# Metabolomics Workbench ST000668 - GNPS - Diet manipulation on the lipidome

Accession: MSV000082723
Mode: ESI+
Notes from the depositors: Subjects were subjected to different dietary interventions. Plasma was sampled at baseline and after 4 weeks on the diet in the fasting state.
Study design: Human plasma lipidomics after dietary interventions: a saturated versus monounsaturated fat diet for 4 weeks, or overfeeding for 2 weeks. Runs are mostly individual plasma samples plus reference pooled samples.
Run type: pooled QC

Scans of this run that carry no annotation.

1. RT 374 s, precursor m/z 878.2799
HIGH (30-100%): 855.2087, 878.2796, 786.5223. MID (10-30%): 579.5312, 764.5374. LOW (0-10%): 820.2124, 373.0982.

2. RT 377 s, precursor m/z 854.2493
HIGH (30-100%): 773.5258, 579.5312. MID (10-30%): 854.2463. LOW (0-10%): 195.0024.

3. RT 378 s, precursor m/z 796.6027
HIGH (30-100%): 579.5328, 796.5991, 580.5352. LOW (0-10%): 262.0497, 779.5615.

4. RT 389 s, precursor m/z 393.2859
HIGH (30-100%): 150.0265, 149.0239, 151.0281, 393.2891. MID (10-30%): 167.0331, 168.0361, 280.1696, 169.0353, 57.0729. LOW (0-10%): 122.0338.

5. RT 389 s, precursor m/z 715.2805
HIGH (30-100%): 478.3849. MID (10-30%): 393.2879, 149.0224, 150.0254, 151.0289, 210.0854. LOW (0-10%): 168.0340, 167.0322, 281.1689, 192.0682.

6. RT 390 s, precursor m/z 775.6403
HIGH (30-100%): 579.5323, 764.5406, 717.5872. MID (10-30%): 184.0727.

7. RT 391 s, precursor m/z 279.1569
HIGH (30-100%): 195.0149, 98.9747, 177.0410, 149.0237, 121.0294, 116.9843, 219.0555. MID (10-30%): 88.1136, 176.9939, 177.0953.

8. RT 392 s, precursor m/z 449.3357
HIGH (30-100%): 59.0630, 149.0233, 413.2659, 391.2825, 436.3394. MID (10-30%): 449.3353, 167.0342, 279.1591. LOW (0-10%): 209.0794, 191.0720.

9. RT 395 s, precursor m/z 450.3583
HIGH (30-100%): 59.0625, 149.0233. MID (10-30%): 60.0654. LOW (0-10%): 60.0826.

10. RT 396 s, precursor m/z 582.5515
HIGH (30-100%): 59.0623, 582.5496, 450.3417, 149.0218, 191.0713, 450.3637. MID (10-30%): 209.0784.

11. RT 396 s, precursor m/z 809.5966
HIGH (30-100%): 579.5313. MID (10-30%): 792.5649, 809.5902, 582.5527. LOW (0-10%): 450.3505.

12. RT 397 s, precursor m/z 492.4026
HIGH (30-100%): 102.1282, 492.4030, 475.2957. MID (10-30%): 363.1685, 419.2336, 307.1046, 149.0224. LOW (0-10%): 251.0440, 60.0825, 391.2835.

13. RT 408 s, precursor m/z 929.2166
HIGH (30-100%): 579.5339. MID (10-30%): 694.5353.

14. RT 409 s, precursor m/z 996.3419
HIGH (30-100%): 579.5316, 929.2395. MID (10-30%): 694.5384. LOW (0-10%): 996.3387, 357.0673, 894.2189, 373.0988.

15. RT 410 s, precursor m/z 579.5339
HIGH (30-100%): 579.5324, 279.0946, 149.0240. MID (10-30%): 219.0561, 195.0173, 195.0539, 177.0455. LOW (0-10%): 237.0634, 219.0892, 237.0997.

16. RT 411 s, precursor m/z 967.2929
HIGH (30-100%): 967.2904, 699.4883. MID (10-30%): 579.5307, 650.5695, 601.5120, 580.4903, 59.0631, 563.4646. LOW (0-10%): 517.4587, 580.5338.

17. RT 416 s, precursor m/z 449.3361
HIGH (30-100%): 149.0231, 59.0630, 391.2831. MID (10-30%): 449.3357, 167.0333. LOW (0-10%): 279.1601, 209.0794, 191.0692.

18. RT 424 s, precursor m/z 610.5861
HIGH (30-100%): 610.5852, 534.5218. MID (10-30%): 59.0626, 264.2681. LOW (0-10%): 552.5332, 516.5121, 282.2785, 252.2674.

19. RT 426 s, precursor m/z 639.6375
HIGH (30-100%): 534.5222, 639.6345, 264.2676, 88.1128. LOW (0-10%): 282.2779, 516.5114, 552.5312, 252.2678.

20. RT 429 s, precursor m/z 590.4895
HIGH (30-100%): 383.3289, 590.4929, 143.1541. LOW (0-10%): 200.2337, 143.1179.

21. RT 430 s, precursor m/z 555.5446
HIGH (30-100%): 264.2678, 537.5323, 516.5144, 265.2711. MID (10-30%): 266.2755, 535.5244, 537.5726, 519.5251. LOW (0-10%): 267.2806, 507.5232.

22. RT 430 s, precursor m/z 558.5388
HIGH (30-100%): 537.5344, 558.5394, 264.2682, 265.2710, 266.2742. MID (10-30%): 555.5472, 519.5192, 516.5054, 537.5636, 267.2758.

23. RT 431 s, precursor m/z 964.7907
HIGH (30-100%): 574.5152. MID (10-30%): 964.7869, 413.2654. LOW (0-10%): 611.5897, 534.5223, 653.6531.

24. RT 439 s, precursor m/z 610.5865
HIGH (30-100%): 610.5859, 534.5218, 59.0630, 264.2682, 537.3922. MID (10-30%): 552.5334, 519.4724. LOW (0-10%): 282.2774, 516.5110, 573.4655.

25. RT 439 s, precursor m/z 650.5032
HIGH (30-100%): 610.5852, 534.5217, 639.6355, 537.3967, 264.2688. MID (10-30%): 552.5331, 650.5079. LOW (0-10%): 516.5128, 519.4742, 282.2763.

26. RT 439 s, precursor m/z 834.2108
HIGH (30-100%): 610.5844, 534.5203, 834.2187, 639.6359, 371.0993. MID (10-30%): 552.5299, 537.3920, 264.2678, 355.0678, 445.1186.

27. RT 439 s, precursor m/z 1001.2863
HIGH (30-100%): 1001.2835, 834.2181. MID (10-30%): 610.5851, 534.5207, 371.1001, 355.0685, 639.6376, 445.1190. LOW (0-10%): 429.0860, 966.2466.

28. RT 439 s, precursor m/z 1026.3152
HIGH (30-100%): 1001.2826. MID (10-30%): 1026.3186, 834.2131, 610.5856, 371.1015, 534.5216, 355.0697, 356.0697, 639.6347, 445.1194.

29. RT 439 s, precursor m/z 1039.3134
HIGH (30-100%): 1001.2842, 1039.3065, 1026.3163. MID (10-30%): 834.2181, 610.5861, 59.0625, 534.5229. LOW (0-10%): 355.0666, 373.0919, 371.1021.

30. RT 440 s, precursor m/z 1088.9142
HIGH (30-100%): 537.3947, 1088.9207, 1039.3120, 1001.2820. MID (10-30%): 574.5146, 1026.3159. LOW (0-10%): 834.2202, 610.5870.

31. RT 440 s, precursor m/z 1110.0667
HIGH (30-100%): 537.3930, 1110.0690, 558.5419, 1088.9180. MID (10-30%): 1001.2829, 1039.3125, 574.5151. LOW (0-10%): 1026.3149, 834.2150.

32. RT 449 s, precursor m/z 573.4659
HIGH (30-100%): 537.3908. MID (10-30%): 59.0630, 449.3445. LOW (0-10%): 573.4648.

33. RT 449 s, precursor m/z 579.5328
HIGH (30-100%): 537.3906, 579.5272. MID (10-30%): 573.4635. LOW (0-10%): 449.3346.

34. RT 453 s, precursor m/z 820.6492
HIGH (30-100%): 762.5967. MID (10-30%): 820.6486, 184.0732.

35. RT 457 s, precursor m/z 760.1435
HIGH (30-100%): 663.4512, 607.3879, 495.2634, 551.3262. MID (10-30%): 439.2018.

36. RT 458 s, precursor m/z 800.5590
HIGH (30-100%): 800.5533. MID (10-30%): 663.4500, 741.4796, 607.3887. LOW (0-10%): 495.2643, 551.3268, 162.9557, 439.2008, 760.5789, 579.5371.

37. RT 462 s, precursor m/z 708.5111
HIGH (30-100%): 663.4532, 708.5112, 685.4349, 607.3898. MID (10-30%): 551.3270, 495.2649. LOW (0-10%): 680.4803.

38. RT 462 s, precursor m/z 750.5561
HIGH (30-100%): 750.5588, 721.5078. MID (10-30%): 663.4521, 88.1132, 708.5123, 580.5371. LOW (0-10%): 607.3892, 685.4359, 551.3312, 495.2642.

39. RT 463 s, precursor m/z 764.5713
HIGH (30-100%): 762.6000, 184.0738. LOW (0-10%): 579.5338, 185.0763.

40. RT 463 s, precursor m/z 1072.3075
HIGH (30-100%): 764.6042, 1072.3063, 762.5977. MID (10-30%): 371.1012, 355.0693, 184.0733, 445.1195. LOW (0-10%): 429.0875, 1037.2661, 579.5320.

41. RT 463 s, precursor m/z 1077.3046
HIGH (30-100%): 1072.3052, 764.6035. MID (10-30%): 371.1002, 355.0702, 762.5992, 429.0880, 445.1198, 1037.2667. LOW (0-10%): 359.0285, 299.0608.

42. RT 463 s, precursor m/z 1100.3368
HIGH (30-100%): 1072.3018, 1077.2822, 1100.3340, 764.6048. MID (10-30%): 762.5964, 371.1000, 1037.2698, 355.0703, 445.1187. LOW (0-10%): 429.0894.

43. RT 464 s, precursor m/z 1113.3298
HIGH (30-100%): 1113.3329, 1100.3346, 1072.2985. MID (10-30%): 1077.2860, 764.6009. LOW (0-10%): 59.0631, 762.5975, 1037.2716, 371.0992.

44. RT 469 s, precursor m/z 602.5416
HIGH (30-100%): 413.2661, 478.3889, 602.5475. MID (10-30%): 449.3416. LOW (0-10%): 279.0916, 301.1482.

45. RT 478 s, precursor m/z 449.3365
HIGH (30-100%): 413.2649, 59.0626. MID (10-30%): 449.3365. LOW (0-10%): 301.1378.

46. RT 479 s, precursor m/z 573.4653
HIGH (30-100%): 413.2651, 478.3864. MID (10-30%): 59.0621, 492.4050, 449.3430. LOW (0-10%): 363.1685, 573.4579, 492.4278, 475.3036.

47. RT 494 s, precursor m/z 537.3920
HIGH (30-100%): 537.3929, 419.3514, 149.0599. MID (10-30%): 449.3423, 475.4133, 167.0656. LOW (0-10%): 531.4463, 163.1094, 449.2832, 531.4854.

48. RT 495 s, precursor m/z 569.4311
HIGH (30-100%): 569.4317, 477.4200, 550.5067, 421.3569, 537.3906, 420.3544. MID (10-30%): 476.4175, 149.0592, 533.4808, 419.3505.

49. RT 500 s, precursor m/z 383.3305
HIGH (30-100%): 149.0220, 383.3293, 279.0938, 195.0154, 177.0437. MID (10-30%): 219.0620, 195.0533, 237.0627, 191.0675, 219.0851.

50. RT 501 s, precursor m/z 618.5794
HIGH (30-100%): 413.2654, 478.3889. MID (10-30%): 391.2863. LOW (0-10%): 301.1427, 209.0764, 149.0221.

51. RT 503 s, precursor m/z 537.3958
HIGH (30-100%): 537.3937, 492.4121, 529.4563. MID (10-30%): 492.4008, 147.0442, 221.1163, 483.1294, 475.2881, 492.2568, 259.1609.

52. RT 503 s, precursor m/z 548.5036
HIGH (30-100%): 475.4119, 419.3474, 149.0592, 548.4998, 537.3900, 167.0693. MID (10-30%): 107.0501, 531.4741. LOW (0-10%): 492.4101, 163.1103.

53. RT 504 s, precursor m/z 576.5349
HIGH (30-100%): 475.4124, 419.3515, 553.4534, 548.5000, 576.5315, 537.3924. MID (10-30%): 569.4354, 531.4736, 149.0593. LOW (0-10%): 529.4554.

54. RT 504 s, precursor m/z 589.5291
HIGH (30-100%): 576.5327, 475.4115, 419.3520, 553.4567, 548.4999, 59.0625, 589.5311, 537.3890. MID (10-30%): 569.4291, 576.4010.

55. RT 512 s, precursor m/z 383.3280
HIGH (30-100%): 383.3300, 279.0919, 149.0227, 219.0558, 195.0164, 237.0631, 177.0424. MID (10-30%): 195.0535, 219.0904, 237.0961.

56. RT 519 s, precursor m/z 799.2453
HIGH (30-100%): 799.2382, 59.0625, 149.0237, 391.2826, 739.4305, 464.3668. MID (10-30%): 392.2859, 464.3843, 171.1395, 464.2808.

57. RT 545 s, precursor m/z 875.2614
HIGH (30-100%): 647.4561, 873.2662. MID (10-30%): 875.2604.

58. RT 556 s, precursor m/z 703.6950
HIGH (30-100%): 703.6957. MID (10-30%): 696.5919, 640.6260. LOW (0-10%): 581.5399, 360.3509.

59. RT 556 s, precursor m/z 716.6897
HIGH (30-100%): 703.6954, 716.6899. MID (10-30%): 59.0631. LOW (0-10%): 640.6253, 696.5958.

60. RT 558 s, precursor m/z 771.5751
HIGH (30-100%): 681.6210, 756.6062, 771.5801. MID (10-30%): 696.5835, 355.2519. LOW (0-10%): 711.5582, 640.6276, 373.2644, 745.7382.

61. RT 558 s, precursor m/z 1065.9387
HIGH (30-100%): 391.2856, 640.6285. MID (10-30%): 675.6660, 681.6235, 771.5817, 1065.9432, 756.6047, 149.0240. LOW (0-10%): 279.1598, 696.5853.

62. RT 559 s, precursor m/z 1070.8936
HIGH (30-100%): 413.2669, 680.6205, 1070.8960, 640.6272, 391.2847. MID (10-30%): 1065.9412, 675.6647. LOW (0-10%): 681.6222, 771.5785, 756.6067.

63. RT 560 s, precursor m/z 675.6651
HIGH (30-100%): 640.6250, 360.3511. MID (10-30%): 675.6627, 642.2780, 642.4751, 641.6882. LOW (0-10%): 658.6379, 642.6653, 642.0677, 642.1081.

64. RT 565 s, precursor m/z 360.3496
HIGH (30-100%): 360.3517, 163.0750. MID (10-30%): 57.0720. LOW (0-10%): 105.0355, 81.0737, 61.0611, 343.1493.

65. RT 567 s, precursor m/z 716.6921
HIGH (30-100%): 640.6262, 703.6940. MID (10-30%): 716.6906, 59.0623. LOW (0-10%): 360.3521.

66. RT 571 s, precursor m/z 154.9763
HIGH (30-100%): 130.1587, 149.0233, 69.9640. MID (10-30%): 54.9416, 131.9538, 131.9633, 149.9760, 113.9535.

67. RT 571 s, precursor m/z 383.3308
HIGH (30-100%): 149.0214, 195.0189, 383.3299, 177.0070, 279.0908, 219.0576, 237.0651, 195.0526, 130.1595, 191.0683.

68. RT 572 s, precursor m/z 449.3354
HIGH (30-100%): 413.2671, 149.0228, 59.0626, 391.2850. MID (10-30%): 167.0347, 383.3286, 279.1589, 209.0804. LOW (0-10%): 301.1351, 436.3357.

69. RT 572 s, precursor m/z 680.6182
HIGH (30-100%): 680.6183, 478.3863, 413.2675. MID (10-30%): 391.2832. LOW (0-10%): 663.4560, 492.4088, 149.0215, 495.2757, 607.3914, 419.2329.

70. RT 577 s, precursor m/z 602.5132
HIGH (30-100%): 515.4103, 329.2143. MID (10-30%): 532.4389, 143.0151. LOW (0-10%): 602.5112, 88.1123, 532.3777.

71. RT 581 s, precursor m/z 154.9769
HIGH (30-100%): 149.0218, 130.1585, 149.9724. MID (10-30%): 54.9397, 113.9517, 131.9583, 121.0256, 71.9412. LOW (0-10%): 69.9608, 69.9743.

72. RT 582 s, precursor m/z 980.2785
HIGH (30-100%): 980.2746, 963.7256. MID (10-30%): 429.0879, 503.1076. LOW (0-10%): 299.0610, 355.0683, 655.4880, 291.2310, 359.0272, 239.0955.

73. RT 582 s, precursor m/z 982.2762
HIGH (30-100%): 980.2732, 982.2747, 963.7253. MID (10-30%): 429.0879, 503.1051. LOW (0-10%): 299.0610, 980.7512, 355.0696, 965.7299, 655.4913.

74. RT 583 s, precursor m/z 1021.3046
HIGH (30-100%): 982.2757, 980.2763, 1021.3004. MID (10-30%): 963.7250, 965.7350. LOW (0-10%): 429.0857, 503.1057, 299.0613, 980.7581, 355.0661.

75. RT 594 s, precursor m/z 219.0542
HIGH (30-100%): 130.1581. MID (10-30%): 195.0527, 177.0425, 149.9726, 98.9752, 159.0281, 167.9789. LOW (0-10%): 195.0153, 56.9659, 116.9841.

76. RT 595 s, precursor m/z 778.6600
HIGH (30-100%): 579.5338, 413.2645. MID (10-30%): 694.5375, 743.6154, 778.6564. LOW (0-10%): 491.3404, 761.6325.

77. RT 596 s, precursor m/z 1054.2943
HIGH (30-100%): 1054.2960. MID (10-30%): 579.5338, 355.0696. LOW (0-10%): 429.0877, 503.1065, 299.0615, 743.6186, 413.2650, 778.6551, 239.0943.

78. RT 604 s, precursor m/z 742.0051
HIGH (30-100%): 742.0062. MID (10-30%): 577.8503, 659.9279.

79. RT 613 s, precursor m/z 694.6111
HIGH (30-100%): 579.5331. MID (10-30%): 694.6108. LOW (0-10%): 677.5836.

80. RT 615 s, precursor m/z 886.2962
HIGH (30-100%): 886.2927, 581.8340. MID (10-30%): 613.8902. LOW (0-10%): 582.8372, 580.8268.

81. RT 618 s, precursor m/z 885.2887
HIGH (30-100%): 885.2873, 580.8270. MID (10-30%): 581.8335, 612.8831. LOW (0-10%): 613.8896, 579.8214, 582.8367.

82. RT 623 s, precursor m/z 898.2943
HIGH (30-100%): 898.2962. MID (10-30%): 594.8441, 595.8508, 593.8359, 609.8642, 610.8713. LOW (0-10%): 596.8555, 611.8771, 597.8588, 612.8811.

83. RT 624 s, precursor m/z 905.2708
HIGH (30-100%): 905.2614, 898.2950. MID (10-30%): 594.8428, 593.8348, 595.8479. LOW (0-10%): 609.8622, 596.8527, 610.8695, 898.6976, 898.7682.

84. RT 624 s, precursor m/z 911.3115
HIGH (30-100%): 911.3032, 905.2631. MID (10-30%): 607.8502, 606.8425, 608.8567, 898.2951, 610.8700, 609.8638. LOW (0-10%): 611.8750, 612.8815.

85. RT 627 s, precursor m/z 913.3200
HIGH (30-100%): 913.3181. MID (10-30%): 609.8657, 608.8588, 610.8718, 611.8779. LOW (0-10%): 612.8837, 613.8885, 607.8514.

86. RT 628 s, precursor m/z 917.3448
HIGH (30-100%): 612.8818, 917.3394, 613.8877, 611.8774. MID (10-30%): 614.8951. LOW (0-10%): 914.4037, 610.9196.

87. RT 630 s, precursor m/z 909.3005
HIGH (30-100%): 613.8881, 909.2935. MID (10-30%): 605.8400. LOW (0-10%): 607.8519, 606.8432, 604.8271, 609.8685, 608.8592, 610.8685.

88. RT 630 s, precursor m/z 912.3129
HIGH (30-100%): 912.3113. MID (10-30%): 608.8590, 607.8524, 609.8647, 909.2930, 613.8893, 610.8710. LOW (0-10%): 611.8768, 612.8826, 606.8450.

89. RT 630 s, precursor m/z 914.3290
HIGH (30-100%): 914.3222, 610.8716, 609.8647, 611.8774. MID (10-30%): 912.3137, 612.8841. LOW (0-10%): 608.8586, 613.8909, 607.8519.

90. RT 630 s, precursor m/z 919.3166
HIGH (30-100%): 614.8914, 613.8879. MID (10-30%): 615.9007, 612.8843, 914.3215. LOW (0-10%): 610.8713, 611.8773, 609.8647.

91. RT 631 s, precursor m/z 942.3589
HIGH (30-100%): 614.8923, 613.8885. MID (10-30%): 919.3464, 942.3528. LOW (0-10%): 615.8964, 919.2720, 612.8824.

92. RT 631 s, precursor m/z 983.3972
HIGH (30-100%): 614.8895, 942.3524, 613.8876, 983.3923. MID (10-30%): 919.3474. LOW (0-10%): 919.2786, 942.2800, 88.1124, 615.8897, 612.8789.

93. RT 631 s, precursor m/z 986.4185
HIGH (30-100%): 986.4109. MID (10-30%): 614.8919, 942.3480, 983.3916, 88.1131, 613.8882. LOW (0-10%): 919.3514, 983.2606, 919.2784, 942.2766.

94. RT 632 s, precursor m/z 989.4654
HIGH (30-100%): 986.4109. MID (10-30%): 88.1128, 983.3932, 942.3514, 614.8931. LOW (0-10%): 613.8890.

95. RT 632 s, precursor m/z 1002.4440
HIGH (30-100%): 989.4266, 1002.4385, 986.4096. MID (10-30%): 102.1279. LOW (0-10%): 983.3912.

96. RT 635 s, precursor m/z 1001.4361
HIGH (30-100%): 944.3658, 923.3007, 1001.4313. LOW (0-10%): 919.2712.

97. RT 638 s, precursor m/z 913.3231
HIGH (30-100%): 913.3193. MID (10-30%): 609.8653, 608.8584, 610.8713, 611.8771. LOW (0-10%): 612.8831, 613.8889, 607.8519.

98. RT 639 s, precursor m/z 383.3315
HIGH (30-100%): 383.3296, 130.1577, 149.0244, 195.0158, 195.0524, 219.0528, 279.0926, 177.0409, 177.0035. MID (10-30%): 219.0842.

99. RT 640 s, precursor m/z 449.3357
HIGH (30-100%): 149.0225, 391.2829, 59.0626. MID (10-30%): 279.1591, 167.0319, 209.0790, 191.0689, 436.3401. LOW (0-10%): 383.3307.

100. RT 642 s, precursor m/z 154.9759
HIGH (30-100%): 149.0237, 149.9698, 132.1375. MID (10-30%): 131.9594, 54.9387. LOW (0-10%): 69.9641, 71.9402, 121.0272, 154.9776, 113.9587.
